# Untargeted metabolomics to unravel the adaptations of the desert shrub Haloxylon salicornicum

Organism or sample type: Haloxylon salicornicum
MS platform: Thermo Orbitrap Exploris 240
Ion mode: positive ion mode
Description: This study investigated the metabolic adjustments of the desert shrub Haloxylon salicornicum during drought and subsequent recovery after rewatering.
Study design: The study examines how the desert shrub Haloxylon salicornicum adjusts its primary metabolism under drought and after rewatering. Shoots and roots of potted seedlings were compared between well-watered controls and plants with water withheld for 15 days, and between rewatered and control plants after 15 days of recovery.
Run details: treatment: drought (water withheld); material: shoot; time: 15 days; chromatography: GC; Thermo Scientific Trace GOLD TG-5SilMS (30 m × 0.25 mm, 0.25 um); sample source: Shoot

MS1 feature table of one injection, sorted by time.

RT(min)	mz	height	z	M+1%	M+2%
11.29	89.042	1.3e7	-	-	-
11.29	75.044	1.1e7	1	4	-
11.29	45.016	1.9e7	1	2	4
11.29	151.024	1.8e7	-	-	-
11.29	74.046	1.7e7	1	4	2
11.29	129.037	1.4e7	1	3	36
11.30	147.066	4.2e7	-	-	-
11.30	189.076	2.6e7	1	11	7
11.30	89.042	1.8e7	1	3	3
11.30	167.055	1.5e7	-	-	-
11.30	150.044	1.5e7	1	7	-
11.30	103.057	1.3e7	1	5	4
11.30	151.041	1.1e7	-	-	-
11.30	74.050	1.1e7	-	-	-
11.30	117.037	4.0e7	1	4	-
11.30	204.099	2.1e7	-	-	-
11.30	91.057	1.9e7	-	-	-
11.30	59.031	1.6e7	-	-	-
11.30	191.092	1.5e7	1	11	8
11.30	205.159	1.4e7	1	16	-
11.31	89.042	1.3e7	-	-	-
11.34	58.995	2.7e7	-	-	-
11.34	233.048	2.2e7	1	16	11
11.34	45.016	1.4e7	1	2	-
11.34	133.014	1.2e7	-	-	-
11.34	59.031	1.0e7	1	2	-
11.34	147.066	2.4e7	-	-	-
11.34	205.053	1.2e7	1	13	11
11.42	45.016	1.5e7	-	-	-
11.42	128.089	1.3e7	-	-	-
11.43	59.031	1.6e7	-	-	-
11.43	61.010	2.9e7	-	-	-
11.43	46.995	1.8e7	-	-	-
11.44	202.071	1.2e7	1	13	-
11.44	100.058	6.1e7	1	5	4
11.44	188.128	1.9e7	-	-	-
11.44	218.103	2.3e7	1	13	6
11.44	59.031	3.2e7	-	-	-
11.44	75.044	4.1e7	-	-	-
11.44	44.979	1.4e7	-	-	-
11.44	133.013	1.3e7	-	-	-
11.44	131.034	1.2e7	-	-	-
11.44	151.024	2.9e7	-	-	-
11.44	72.039	1.5e7	-	-	-
11.44	77.005	1.2e7	-	-	-
11.44	150.044	3.6e7	1	6	4
11.44	151.041	2.8e7	-	-	-
11.44	43.000	2.7e7	-	-	-
11.44	154.068	1.4e7	-	-	-
11.45	74.046	6.3e7	1	4	3
11.45	58.023	2.5e7	1	4	-
11.45	140.053	4.8e7	-	-	-
11.45	61.010	4.7e7	-	-	-
11.45	214.071	4.1e7	1	15	7
11.45	59.031	3.3e7	1	3	5
11.45	114.037	1.4e7	-	-	-
11.45	148.064	1.0e7	1	14	-
11.45	91.057	6.4e7	1	4	-
11.45	167.055	3.5e7	-	-	-
11.45	112.058	3.4e7	-	-	-
11.45	46.995	2.7e7	-	-	-
11.45	258.097	6.3e7	1	20	-
11.45	110.042	9.7e6	-	-	-
11.52	130.068	1.5e7	-	-	-
11.52	117.073	1.8e7	-	-	-
11.53	84.044	1.5e7	-	-	-
11.53	70.065	3.2e7	1	5	-
11.54	86.042	1.3e7	-	-	-
11.54	61.010	2.6e7	-	-	-
11.54	83.060	1.0e7	-	-	-
11.54	86.042	3.6e7	-	-	-
11.54	56.050	1.6e7	-	-	-
11.54	99.092	1.6e7	1	9	-
11.54	114.115	1.3e7	-	-	-
11.54	84.044	3.2e7	-	-	-
11.54	74.042	1.6e7	-	-	-
11.55	98.060	9.8e6	-	-	-
11.55	114.073	2.1e7	1	6	-
11.55	74.042	2.2e7	-	-	-
11.55	61.010	5.5e7	-	-	-
11.56	68.049	1.9e7	-	-	-
11.56	217.107	2.2e7	-	-	-
11.56	217.071	1.3e7	-	-	-
11.56	77.005	9.6e6	-	-	-
11.56	143.052	6.1e7	1	6	5
11.56	151.041	4.4e7	-	-	-
11.56	46.995	3.0e7	-	-	-
11.56	148.060	2.4e7	-	-	-
11.56	217.088	1.4e7	-	-	-
11.56	69.033	1.1e7	-	-	-
11.56	150.045	5.5e7	-	-	-
11.56	306.155	3.1e7	1	31	-
11.56	140.052	1.0e7	-	-	-
11.56	158.081	9.9e6	-	-	-
11.56	176.109	7.1e7	-	-	-
11.56	104.053	5.9e7	-	-	-
11.56	167.055	5.8e7	1	8	-
11.56	74.046	5.3e7	-	-	-
11.56	74.042	2.8e7	-	-	-
11.56	132.029	1.8e7	1	18	-
